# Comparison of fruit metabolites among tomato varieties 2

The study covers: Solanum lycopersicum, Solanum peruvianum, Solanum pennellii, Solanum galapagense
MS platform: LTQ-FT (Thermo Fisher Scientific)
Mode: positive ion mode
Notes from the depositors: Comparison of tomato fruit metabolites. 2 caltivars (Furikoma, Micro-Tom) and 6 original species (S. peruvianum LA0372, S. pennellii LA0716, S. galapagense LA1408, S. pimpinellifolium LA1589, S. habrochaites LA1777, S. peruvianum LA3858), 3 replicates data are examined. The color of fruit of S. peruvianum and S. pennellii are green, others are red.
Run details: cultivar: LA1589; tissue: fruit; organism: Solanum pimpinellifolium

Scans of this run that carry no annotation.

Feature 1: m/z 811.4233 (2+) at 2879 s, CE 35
666.5355;9, 680.3295;46, 681.4435;4, 723.1315;12, 736.9296;100, 788.3192;10, 788.9820;5, 794.0165;6, 1066.4747;6, 1164.4534;6, 1165.5250;16, 1166.5120;4, 1222.5916;6

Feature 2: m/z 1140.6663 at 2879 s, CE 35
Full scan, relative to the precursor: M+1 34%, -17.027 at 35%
1011.5328;4, 1081.7278;28, 1082.5730;100, 1121.6549;7, 1122.5995;43

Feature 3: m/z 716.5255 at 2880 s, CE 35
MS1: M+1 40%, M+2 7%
575.4180;100

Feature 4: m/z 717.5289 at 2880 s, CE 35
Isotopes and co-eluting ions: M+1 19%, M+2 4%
575.9420;41, 576.5474;100

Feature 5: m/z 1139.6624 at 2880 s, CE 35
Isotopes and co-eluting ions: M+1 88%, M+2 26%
1010.5520;4, 1081.5619;100, 1121.5388;38

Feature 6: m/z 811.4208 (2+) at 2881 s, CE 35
666.3116;15, 680.2484;51, 681.0187;15, 723.0662;16, 728.1180;8, 736.7758;100, 737.4833;28, 788.5336;22, 793.8536;9, 802.0368;6, 1066.5356;7, 1164.5505;9, 1165.5249;17, 1166.5051;6, 1222.4913;9

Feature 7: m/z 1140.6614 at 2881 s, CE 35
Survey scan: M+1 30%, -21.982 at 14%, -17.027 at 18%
1010.5312;5, 1081.5795;100, 1082.5891;81, 1121.5615;36, 1122.5417;38

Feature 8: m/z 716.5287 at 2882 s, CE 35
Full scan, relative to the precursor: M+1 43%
575.4572;100

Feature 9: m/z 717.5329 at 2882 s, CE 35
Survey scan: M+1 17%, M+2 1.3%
575.7200;17, 576.4761;100

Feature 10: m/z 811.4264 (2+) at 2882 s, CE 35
666.2100;9, 680.2395;38, 680.9832;13, 722.7585;9, 736.9650;100, 788.5056;18, 793.6635;8, 1066.4786;5, 1164.6575;6, 1165.5580;13, 1222.5420;7

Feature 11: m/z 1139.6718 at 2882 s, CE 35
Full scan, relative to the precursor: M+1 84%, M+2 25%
1081.5619;100, 1121.6177;40

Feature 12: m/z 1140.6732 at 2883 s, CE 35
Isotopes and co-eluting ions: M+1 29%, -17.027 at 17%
1011.6431;5, 1081.7340;39, 1082.6228;100, 1121.7191;13, 1122.6011;42

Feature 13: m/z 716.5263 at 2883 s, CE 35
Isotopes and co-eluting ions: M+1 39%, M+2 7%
575.4608;100

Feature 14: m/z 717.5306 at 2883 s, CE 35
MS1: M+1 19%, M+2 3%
575.8362;28, 576.4924;100

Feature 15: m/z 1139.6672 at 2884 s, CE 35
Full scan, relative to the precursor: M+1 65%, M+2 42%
1010.4856;5, 1081.5522;100, 1121.5991;37

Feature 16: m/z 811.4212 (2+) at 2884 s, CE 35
666.4302;13, 680.2941;40, 680.9778;13, 722.9498;14, 728.1569;6, 736.2929;13, 736.9766;100, 737.9350;6, 788.2646;13, 788.8830;7, 793.6335;8, 1066.4202;5, 1164.6252;8, 1165.4646;14, 1166.4563;4, 1222.6152;4

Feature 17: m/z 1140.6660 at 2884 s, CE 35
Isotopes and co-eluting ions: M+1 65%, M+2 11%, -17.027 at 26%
1011.5328;4, 1081.5463;49, 1082.5442;100, 1121.6216;17, 1122.6106;40

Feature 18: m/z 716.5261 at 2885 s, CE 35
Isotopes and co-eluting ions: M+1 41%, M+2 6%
575.4183;100

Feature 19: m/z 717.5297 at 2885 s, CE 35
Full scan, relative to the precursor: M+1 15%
575.5815;16, 576.4107;100

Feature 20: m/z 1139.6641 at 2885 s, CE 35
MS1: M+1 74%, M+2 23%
1010.6582;5, 1081.5519;100, 1121.6194;40

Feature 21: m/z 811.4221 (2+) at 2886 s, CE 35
666.2559;12, 679.9077;13, 680.5230;37, 722.5040;4, 723.1093;10, 728.0909;7, 736.9306;100, 737.9051;4, 788.2800;16, 788.9139;6, 793.6785;10, 802.1151;6, 1066.4866;7, 1164.6389;9, 1165.5752;17, 1166.4918;4, 1222.5869;9

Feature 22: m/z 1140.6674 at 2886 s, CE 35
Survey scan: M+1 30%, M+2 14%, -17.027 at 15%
1081.7599;26, 1082.5833;100, 1122.4800;48

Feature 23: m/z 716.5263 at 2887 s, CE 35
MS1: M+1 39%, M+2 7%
575.4405;100

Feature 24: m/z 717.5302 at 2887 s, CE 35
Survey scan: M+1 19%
576.3414;100

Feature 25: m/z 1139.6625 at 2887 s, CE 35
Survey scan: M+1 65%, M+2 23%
1010.4174;4, 1081.5645;100, 1082.5686;4, 1121.5878;41

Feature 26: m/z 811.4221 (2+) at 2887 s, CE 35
666.4999;14, 680.2765;58, 681.0432;13, 722.8071;13, 723.5685;9, 728.5535;4, 736.7475;100, 737.4715;35, 788.5465;28, 793.6426;9, 794.4830;5, 1066.5043;8, 1164.4702;8, 1165.5386;18, 1166.4829;5, 1222.4871;6

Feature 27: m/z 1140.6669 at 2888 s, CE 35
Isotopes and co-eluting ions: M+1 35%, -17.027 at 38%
1011.4954;5, 1081.5585;75, 1082.5364;100, 1121.5593;27, 1122.5475;40

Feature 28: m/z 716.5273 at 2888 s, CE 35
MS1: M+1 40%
575.4051;100

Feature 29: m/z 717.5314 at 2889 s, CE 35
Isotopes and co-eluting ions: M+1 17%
575.4273;11, 576.4454;100

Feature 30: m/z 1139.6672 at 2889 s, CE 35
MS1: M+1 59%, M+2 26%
1010.4447;5, 1081.5751;100, 1121.5840;37

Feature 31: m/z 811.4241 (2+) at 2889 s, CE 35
666.2859;11, 679.7997;11, 680.4596;48, 723.0436;12, 736.3292;13, 737.0422;100, 788.5158;24, 793.7167;9, 802.1813;5, 1065.4796;4, 1066.4105;6, 1164.5151;8, 1165.4963;15, 1166.5267;5, 1222.5676;7

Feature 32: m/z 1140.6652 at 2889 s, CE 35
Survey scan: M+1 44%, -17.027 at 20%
1081.5195;70, 1082.5430;100, 1121.5608;25, 1122.5615;40

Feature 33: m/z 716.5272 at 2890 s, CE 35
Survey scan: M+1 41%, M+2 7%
575.3852;100

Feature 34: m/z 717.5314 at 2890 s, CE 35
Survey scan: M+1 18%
575.6856;20, 576.4717;100

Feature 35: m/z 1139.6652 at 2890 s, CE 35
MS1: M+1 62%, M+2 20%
1010.5112;5, 1081.5642;100, 1121.5518;38

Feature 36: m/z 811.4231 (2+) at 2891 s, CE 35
666.2130;14, 666.9548;4, 680.2564;46, 680.9001;14, 722.7899;14, 736.7766;100, 737.4765;35, 788.4764;21, 793.5773;9, 794.5646;4, 1066.5194;8, 1164.6144;9, 1165.5020;18, 1166.5249;6, 1222.4589;11

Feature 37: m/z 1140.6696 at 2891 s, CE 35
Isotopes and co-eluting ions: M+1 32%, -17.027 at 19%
1081.5973;38, 1082.5781;100, 1121.7769;17, 1122.6007;37

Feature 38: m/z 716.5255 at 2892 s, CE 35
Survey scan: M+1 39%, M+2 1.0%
575.4436;100

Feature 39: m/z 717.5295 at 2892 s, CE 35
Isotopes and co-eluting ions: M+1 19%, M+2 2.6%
576.3384;100

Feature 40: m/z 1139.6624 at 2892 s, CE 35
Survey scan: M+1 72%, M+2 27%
1010.4822;5, 1081.5784;100, 1121.5724;38

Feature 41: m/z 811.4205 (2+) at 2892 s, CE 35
666.1890;12, 680.2294;50, 681.0031;16, 722.7994;10, 723.4597;7, 736.7338;100, 737.4724;33, 788.5689;25, 793.6843;10, 1066.4977;8, 1164.4946;8, 1165.4988;18, 1166.6118;8, 1222.4778;7

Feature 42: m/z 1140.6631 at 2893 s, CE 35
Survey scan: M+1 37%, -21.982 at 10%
1010.4797;5, 1081.5811;96, 1082.5889;100, 1121.6221;35, 1122.5953;42

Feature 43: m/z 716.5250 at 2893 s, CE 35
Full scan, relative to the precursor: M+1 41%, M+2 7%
575.4308;100

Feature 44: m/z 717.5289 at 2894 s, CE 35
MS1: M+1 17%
575.6177;14, 576.5114;100

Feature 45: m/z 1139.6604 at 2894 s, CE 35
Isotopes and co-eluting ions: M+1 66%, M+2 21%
1010.5210;4, 1081.5360;100, 1121.5669;37

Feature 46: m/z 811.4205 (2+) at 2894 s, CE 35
666.4861;16, 680.2081;46, 680.8840;17, 722.6898;12, 723.5524;4, 728.5069;5, 736.7559;100, 737.6118;35, 788.5099;25, 793.2879;8, 794.0684;8, 995.5009;4, 1065.5598;4, 1066.4443;8, 1164.4346;9, 1165.4761;23, 1166.4285;5, 1222.5409;10

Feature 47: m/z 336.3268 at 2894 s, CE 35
184.1898;4, 198.2355;5, 212.1565;5, 226.1887;7, 240.2902;6, 301.2973;42, 319.2588;100

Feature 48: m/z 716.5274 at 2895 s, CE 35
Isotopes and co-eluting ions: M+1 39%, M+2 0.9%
575.4516;100

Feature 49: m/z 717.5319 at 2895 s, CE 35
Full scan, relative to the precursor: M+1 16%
576.3559;100

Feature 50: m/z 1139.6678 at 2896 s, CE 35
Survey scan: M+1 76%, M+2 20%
1081.5637;100, 1121.5928;38

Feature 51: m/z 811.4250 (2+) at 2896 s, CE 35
666.5154;13, 679.7806;11, 680.4968;51, 722.7903;11, 723.5141;5, 736.7923;100, 737.4394;36, 788.5627;25, 793.9969;9, 1065.5056;4, 1066.4646;7, 1164.5471;9, 1165.5243;17, 1166.5106;5, 1222.5508;9

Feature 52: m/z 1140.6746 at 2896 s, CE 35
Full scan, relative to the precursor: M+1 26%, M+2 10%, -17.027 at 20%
1081.5320;52, 1082.5591;100, 1121.7095;22, 1122.6428;38

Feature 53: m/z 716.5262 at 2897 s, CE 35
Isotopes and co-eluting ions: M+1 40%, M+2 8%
575.4265;100

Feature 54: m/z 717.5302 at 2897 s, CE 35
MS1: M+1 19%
575.9934;40, 576.6070;100

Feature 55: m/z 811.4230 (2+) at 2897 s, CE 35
666.3671;12, 680.3910;49, 681.4481;4, 723.0843;11, 736.9478;100, 788.5828;23, 793.6539;7, 1066.4692;6, 1164.4923;6, 1165.5192;14, 1222.4850;7

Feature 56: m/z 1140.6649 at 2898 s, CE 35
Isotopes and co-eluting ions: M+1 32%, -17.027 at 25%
1011.5859;5, 1054.5349;4, 1081.6125;98, 1082.5942;100, 1121.6050;38, 1122.6061;43

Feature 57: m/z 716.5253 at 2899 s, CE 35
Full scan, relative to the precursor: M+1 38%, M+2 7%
575.4517;100

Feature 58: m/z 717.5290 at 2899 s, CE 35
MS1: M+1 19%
575.6934;19, 576.4655;100

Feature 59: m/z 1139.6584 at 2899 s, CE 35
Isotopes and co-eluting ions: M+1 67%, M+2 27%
1010.4779;6, 1081.5814;100, 1082.6501;4, 1121.5675;40

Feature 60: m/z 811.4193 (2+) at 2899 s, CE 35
666.3922;13, 667.1358;7, 680.2501;60, 680.9821;21, 722.8210;18, 723.5448;5, 728.1782;6, 736.7842;100, 737.4823;45, 788.5975;22, 793.6463;18, 995.5112;5, 1066.4359;10, 1164.5625;9, 1165.5146;21, 1166.7300;6, 1222.5183;7, 1223.5542;5

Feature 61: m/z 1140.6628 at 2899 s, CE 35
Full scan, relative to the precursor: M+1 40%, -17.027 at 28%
1054.5493;4, 1081.5571;100, 1082.5625;97, 1121.6051;34, 1122.5930;40

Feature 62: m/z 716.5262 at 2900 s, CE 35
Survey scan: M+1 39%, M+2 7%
575.3821;100

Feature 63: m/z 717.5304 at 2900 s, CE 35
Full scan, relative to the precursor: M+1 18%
575.5885;15, 576.4427;100

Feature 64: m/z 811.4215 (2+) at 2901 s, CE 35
666.2215;15, 666.9811;5, 680.1749;45, 680.9377;17, 722.8436;11, 728.0898;7, 736.7607;100, 737.4296;27, 788.2899;11, 788.9386;11, 793.6833;10, 1065.4072;5, 1066.5037;9, 1164.4775;7, 1165.5250;16, 1166.4844;6, 1222.5525;9

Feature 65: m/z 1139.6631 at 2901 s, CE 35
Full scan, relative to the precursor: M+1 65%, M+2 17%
1081.5482;100, 1121.5557;41

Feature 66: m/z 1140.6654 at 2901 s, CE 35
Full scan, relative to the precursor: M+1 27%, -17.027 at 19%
1081.5815;31, 1082.5757;100, 1121.5665;11, 1122.5452;40

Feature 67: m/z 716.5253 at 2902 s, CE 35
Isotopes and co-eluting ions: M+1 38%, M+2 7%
575.4192;100

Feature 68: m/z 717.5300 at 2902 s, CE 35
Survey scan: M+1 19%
575.5632;12, 576.4711;100

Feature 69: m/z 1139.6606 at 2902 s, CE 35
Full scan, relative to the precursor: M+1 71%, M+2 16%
1081.5996;100, 1121.5853;35

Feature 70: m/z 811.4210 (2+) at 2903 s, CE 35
666.2647;11, 680.2562;43, 680.9857;15, 722.8002;14, 723.5140;5, 728.1190;6, 736.7630;100, 737.4869;31, 788.5230;24, 793.3052;8, 794.1047;7, 1065.3912;6, 1066.4346;8, 1164.5370;9, 1165.4677;18, 1166.4365;5, 1221.7587;5, 1222.5823;8

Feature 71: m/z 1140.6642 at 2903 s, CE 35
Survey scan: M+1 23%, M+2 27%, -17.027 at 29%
1081.5745;66, 1082.5671;100, 1121.6980;27, 1122.6241;38

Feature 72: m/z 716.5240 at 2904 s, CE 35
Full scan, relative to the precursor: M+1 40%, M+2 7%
575.4017;100

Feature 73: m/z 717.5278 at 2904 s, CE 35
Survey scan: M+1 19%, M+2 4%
576.3152;100

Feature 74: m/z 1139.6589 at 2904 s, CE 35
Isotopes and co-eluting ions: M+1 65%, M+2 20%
1081.5135;100, 1121.5631;37
